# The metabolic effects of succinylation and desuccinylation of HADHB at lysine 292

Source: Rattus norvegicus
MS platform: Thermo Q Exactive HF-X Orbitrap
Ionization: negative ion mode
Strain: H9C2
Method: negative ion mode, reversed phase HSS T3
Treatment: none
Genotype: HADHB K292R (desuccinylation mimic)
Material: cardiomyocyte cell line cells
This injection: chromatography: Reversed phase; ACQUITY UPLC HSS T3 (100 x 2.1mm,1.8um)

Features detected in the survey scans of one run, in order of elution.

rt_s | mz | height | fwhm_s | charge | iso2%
349 | 516.2709 | 6.0e5 | 4 | - | -
349 | 750.5308 | 5.8e5 | 17 | - | -
349 | 601.3218 | 5.7e5 | 17 | - | -
349 | 775.5990 | 5.6e5 | 11 | - | -
349 | 774.5451 | 5.4e5 | 8 | - | -
349 | 437.2658 | 5.0e5 | 13 | - | -
350 | 116.9370 | 9.2e5 | 20 | - | -
350 | 285.2702 | 6.0e5 | 16 | - | -
351 | 197.1539 | 4.0e6 | 4 | - | -
351 | 207.1022 | 1.9e6 | 6 | - | -
351 | 225.1486 | 1.1e6 | 11 | - | -
351 | 772.5242 | 7.1e5 | 11 | - | -
352 | 195.1382 | 2.5e6 | 6 | - | -
352 | 255.1600 | 2.2e6 | 3 | - | -
352 | 840.5765 | 1.7e6 | 14 | - | -
352 | 817.5781 | 1.3e6 | 17 | - | -
353 | 276.1594 | 5.7e6 | 5 | - | -
353 | 764.5353 | 2.6e6 | 16 | - | -
353 | 738.5395 | 2.6e6 | 10 | - | -
353 | 225.1106 | 1.8e6 | 5 | - | -
353 | 199.8044 | 1.4e6 | 60 | - | -
353 | 94.9797 | 1.1e6 | 19 | - | -
353 | 276.0360 | 4.3e6 | 5 | - | -
353 | 243.0526 | 4.2e6 | 4 | - | -
353 | 149.0087 | 4.0e6 | 4 | - | -
353 | 165.0398 | 3.6e6 | 4 | - | -
353 | 227.0212 | 2.7e6 | 4 | - | -
353 | 532.0370 | 2.5e6 | 4 | - | -
353 | 237.0582 | 2.4e6 | 6 | - | -
353 | 327.2167 | 2.2e6 | 6 | - | -
353 | 236.9699 | 2.1e6 | 83 | - | -
353 | 242.0392 | 2.0e6 | 4 | - | -
353 | 199.1694 | 1.8e6 | 10 | - | -
353 | 238.0944 | 1.7e6 | 4 | - | -
353 | 89.0267 | 1.3e6 | 11 | - | -
353 | 749.5259 | 1.2e6 | 14 | - | -
354 | 217.0865 | 3.6e6 | 4 | - | -
354 | 301.1197 | 2.9e6 | 11 | - | -
354 | 321.0622 | 2.8e6 | 4 | - | -
354 | 219.1388 | 1.3e6 | 5 | - | -
354 | 583.3793 | 1.3e6 | 21 | - | -
354 | 177.0374 | 1.2e6 | 4 | - | -
355 | 263.1307 | 4.0e6 | 11 | - | -
355 | 816.5771 | 3.6e6 | 17 | - | -
355 | 737.5367 | 3.3e6 | 17 | - | -
355 | 135.8938 | 1.5e6 | 7 | - | -
355 | 723.5143 | 1.5e6 | 12 | - | -
355 | 788.5366 | 1.2e6 | 17 | - | -
355 | 219.1022 | 3.8e6 | 5 | - | -
355 | 88.0029 | 1.2e6 | 32 | - | -
355 | 225.0608 | 1.2e6 | 5 | - | -
356 | 621.3004 | 2.1e6 | 13 | - | -
356 | 289.1211 | 2.1e6 | 3 | - | -
357 | 191.1069 | 1.9e6 | 5 | - | -
357 | 483.2726 | 1.6e6 | 4 | - | -
357 | 142.0500 | 1.5e6 | 29 | - | -
357 | 103.0389 | 1.3e6 | 25 | - | -
358 | 311.1848 | 3.5e6 | 3 | - | -
358 | 118.9258 | 3.3e6 | 84 | - | -
358 | 862.5959 | 3.1e6 | 4 | - | -
358 | 501.3343 | 3.0e6 | 5 | - | -
358 | 191.0186 | 2.2e6 | 10 | - | -
358 | 619.2855 | 1.3e6 | 33 | - | -
359 | 102.8293 | 5.5e6 | 5 | - | -
359 | 91.5165 | 5.4e6 | 4 | - | -
359 | 407.2793 | 5.1e6 | 4 | 1 | -
359 | 860.6022 | 5.1e6 | 4 | - | -
359 | 511.2269 | 4.9e6 | 5 | - | -
359 | 91.7359 | 4.5e6 | 3 | - | -
359 | 819.5891 | 4.4e6 | 4 | - | -
359 | 223.1331 | 4.2e6 | 5 | - | -
359 | 529.2420 | 4.1e6 | 4 | 1 | -
359 | 205.9014 | 4.0e6 | 3 | - | -
359 | 861.5906 | 3.3e6 | 4 | - | -
359 | 103.0760 | 3.1e6 | 6 | - | -
359 | 206.1524 | 2.8e6 | 3 | - | -
359 | 103.0801 | 2.3e6 | 6 | - | -
359 | 102.0183 | 1.1e6 | 5 | - | -
359 | 325.2009 | 5.9e6 | 4 | - | -
359 | 621.3089 | 2.1e6 | 5 | - | -
359 | 132.8665 | 1.4e6 | 5 | - | -
359 | 570.2838 | 1.3e6 | 30 | - | -
360 | 229.1802 | 2.6e6 | 4 | - | -
361 | 146.0363 | 4.0e6 | 4 | - | -
361 | 249.1128 | 3.3e6 | 4 | - | -
361 | 239.0473 | 1.9e6 | 16 | - | -
361 | 237.1488 | 1.4e6 | 26 | - | -
362 | 289.2296 | 1.7e6 | 4 | - | -
362 | 578.4041 | 1.1e6 | 4 | - | -
362 | 155.0256 | 5.3e6 | 4 | - | -
362 | 281.2485 | 3.6e6 | 41 | - | -
362 | 309.1703 | 3.4e6 | 9 | - | -
362 | 105.0182 | 1.9e6 | 149 | - | -
362 | 392.1199 | 1.4e6 | 3 | - | -
362 | 193.0858 | 1.1e6 | 9 | - | -
362 | 185.0812 | 9.6e5 | 6 | - | -
362 | 133.0497 | 9.0e5 | 10 | - | -
363 | 265.1652 | 3.1e6 | 4 | - | -
363 | 229.1436 | 2.2e6 | 7 | - | -
363 | 149.0089 | 1.9e6 | 4 | - | -
363 | 239.1645 | 1.6e6 | 8 | - | -
363 | 142.0194 | 1.4e6 | 34 | - | -
363 | 320.0720 | 1.2e6 | 5 | - | -
363 | 171.0271 | 1.0e6 | 5 | - | -
364 | 265.1443 | 4.1e6 | 5 | - | -
364 | 287.2224 | 3.0e6 | 9 | - | -
364 | 549.1026 | 2.5e6 | 5 | - | -
364 | 276.1593 | 2.1e6 | 3 | - | -
364 | 255.1598 | 2.0e6 | 5 | - | -
364 | 244.0361 | 1.4e6 | 6 | - | -
364 | 471.2650 | 1.1e6 | 5 | - | -
364 | 117.0546 | 9.9e5 | 18 | - | -
364 | 118.9312 | 9.7e5 | 48 | - | -
364 | 269.2112 | 9.4e5 | 19 | - | -
364 | 159.1016 | 1.1e6 | 21 | - | -
364 | 104.0342 | 8.6e5 | 13 | - | -
364 | 102.0266 | 7.6e5 | 26 | - | -
365 | 377.0121 | 5.9e6 | 9 | 1 | 22
365 | 207.1024 | 2.0e6 | 5 | - | -
365 | 197.1181 | 1.4e6 | 18 | - | -
365 | 203.1289 | 1.2e6 | 4 | - | -
365 | 445.1854 | 1.2e6 | 6 | - | -
365 | 846.6780 | 1.0e6 | 5 | - | -
365 | 199.0966 | 6.1e5 | 11 | - | -
366 | 117.0180 | 3.9e6 | 8 | - | -
366 | 194.1180 | 3.0e6 | 5 | - | -
366 | 269.1198 | 2.4e6 | 4 | - | -
366 | 505.2067 | 1.4e6 | 7 | - | -
366 | 447.1326 | 1.2e6 | 8 | - | -
366 | 250.1440 | 1.0e6 | 9 | - | -
366 | 152.0342 | 9.8e5 | 17 | - | -
366 | 286.2096 | 9.6e5 | 13 | - | -
366 | 315.1798 | 9.5e5 | 8 | - | -
366 | 180.0659 | 9.4e5 | 10 | - | -
366 | 487.1968 | 9.0e5 | 10 | - | -
366 | 85.0284 | 7.1e5 | 17 | - | -
367 | 155.0703 | 1.2e6 | 9 | - | -
367 | 236.9704 | 7.7e5 | 14 | - | -
367 | 542.2875 | 6.3e5 | 13 | - | -
367 | 158.0890 | 5.3e5 | 11 | - | -
368 | 239.0810 | 9.5e5 | 11 | - | -
368 | 147.0289 | 7.5e5 | 14 | - | -
368 | 117.9323 | 6.8e5 | 9 | - | -
368 | 221.1533 | 5.2e6 | 5 | 1 | -
368 | 220.1468 | 3.2e6 | 4 | - | -
368 | 235.1337 | 8.8e5 | 15 | - | -
368 | 114.0185 | 6.9e5 | 9 | - | -
368 | 141.0091 | 6.7e5 | 25 | - | -
368 | 353.1006 | 4.7e5 | 4 | - | -
369 | 329.2326 | 1.0e6 | 9 | - | -
369 | 799.5364 | 9.7e5 | 17 | - | -
369 | 157.0499 | 8.4e5 | 13 | - | -
369 | 281.1753 | 6.6e5 | 7 | - | -
370 | 239.0757 | 3.0e6 | 39 | - | -
370 | 116.9713 | 1.6e6 | 25 | - | -
370 | 740.5334 | 6.7e5 | 5 | - | -
370 | 122.0236 | 6.3e5 | 14 | - | -
371 | 283.1906 | 3.4e6 | 25 | - | -
371 | 283.1098 | 3.1e6 | 9 | 1 | 23
371 | 269.1755 | 1.5e6 | 14 | - | -
371 | 400.2289 | 1.2e6 | 7 | - | -
371 | 207.1385 | 1.2e6 | 9 | - | -
371 | 225.0507 | 1.1e6 | 10 | - | -
371 | 201.9564 | 1.0e6 | 17 | - | -
371 | 736.5152 | 9.3e5 | 8 | - | -
371 | 323.1491 | 8.0e5 | 5 | - | -
371 | 137.0345 | 7.9e5 | 16 | - | -
371 | 249.1490 | 7.7e5 | 11 | - | -
371 | 75.0077 | 6.9e5 | 17 | - | -
371 | 282.2514 | 6.6e5 | 10 | - | -
371 | 839.5558 | 5.7e5 | 5 | - | -
371 | 542.2332 | 5.2e5 | 6 | - | -
371 | 108.0445 | 4.4e5 | 5 | - | -
371 | 213.1845 | 4.2e5 | 7 | - | -
371 | 582.3747 | 4.5e6 | 31 | 1 | -
371 | 526.2942 | 2.2e6 | 11 | 1 | -
371 | 176.1436 | 1.9e6 | 5 | - | -
371 | 205.0713 | 1.1e6 | 5 | - | -
371 | 112.9982 | 8.8e5 | 14 | - | -
371 | 177.0398 | 8.1e5 | 5 | - | -
371 | 331.1208 | 7.0e5 | 7 | - | -
371 | 482.3161 | 6.9e5 | 12 | - | -
371 | 118.9683 | 6.8e5 | 10 | - | -
371 | 279.2322 | 5.9e5 | 13 | - | -
372 | 251.1642 | 3.8e6 | 13 | 1 | -
372 | 473.2191 | 3.6e6 | 6 | - | -
372 | 496.2694 | 2.8e6 | 35 | - | -
372 | 191.1068 | 2.6e6 | 9 | - | -
372 | 571.2873 | 2.3e6 | 38 | - | -
372 | 838.5638 | 1.7e6 | 10 | - | -
372 | 739.5420 | 1.7e6 | 28 | - | -
372 | 738.5364 | 1.4e6 | 19 | - | -
372 | 844.5925 | 9.5e5 | 7 | - | -
372 | 299.2218 | 8.8e5 | 10 | - | -
372 | 434.1298 | 8.1e5 | 10 | - | -
372 | 272.1681 | 7.3e5 | 10 | - | -
372 | 95.0240 | 6.8e5 | 14 | - | -
372 | 767.5235 | 6.7e5 | 17 | - | -
372 | 111.0075 | 6.2e5 | 10 | - | -
372 | 102.0549 | 6.2e5 | 15 | - | -
